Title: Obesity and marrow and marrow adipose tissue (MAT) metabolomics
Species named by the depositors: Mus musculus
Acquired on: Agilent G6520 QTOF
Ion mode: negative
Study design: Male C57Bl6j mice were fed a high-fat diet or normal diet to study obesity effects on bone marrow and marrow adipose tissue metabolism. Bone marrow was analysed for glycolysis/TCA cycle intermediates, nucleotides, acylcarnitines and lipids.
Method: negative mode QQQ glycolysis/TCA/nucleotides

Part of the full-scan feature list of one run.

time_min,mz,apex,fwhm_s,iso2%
13.12,380.974,3.7e2,6,-
13.12,174.839,3.7e2,17,-
13.12,531.287,3.6e2,6,-
13.12,545.282,3.2e2,11,-
13.12,367.884,3.1e2,8,-
13.14,345.094,8.7e2,18,-
13.14,348.874,8.4e2,28,-
13.14,430.972,5.3e2,8,-
13.14,663.348,4.5e2,20,-
13.15,444.241,6.7e2,25,-
13.15,697.350,3.8e2,12,-
13.15,729.355,3.5e2,12,-
13.15,637.342,3.0e2,9,-
13.17,472.247,7.3e2,17,-
13.17,347.088,5.7e2,23,-
13.17,311.907,4.7e2,16,-
13.17,490.278,4.5e2,9,-
13.19,153.868,5.8e2,17,-
13.19,473.260,4.0e2,6,-
13.19,367.060,3.2e2,9,-
13.20,396.865,6.1e2,20,-
13.20,329.095,4.8e2,25,-
13.22,198.955,6.1e2,21,-
13.22,352.858,5.4e2,19,-
13.22,485.267,3.8e2,15,-
13.22,404.992,3.7e2,15,-
13.22,212.930,3.1e2,11,-
13.24,341.032,7.1e2,22,-
13.24,250.981,6.7e2,8,-
13.24,433.290,5.0e2,10,-
13.24,248.043,4.4e2,7,-
13.24,372.868,3.5e2,10,-
13.25,176.047,8.0e2,26,-
13.25,257.935,5.9e2,11,-
13.25,241.217,5.4e2,16,-
13.25,316.064,5.2e2,25,-
13.27,370.870,8.9e2,20,-
13.27,513.295,6.5e2,12,-
13.27,530.297,3.7e2,7,-
13.30,419.214,4.3e2,14,-
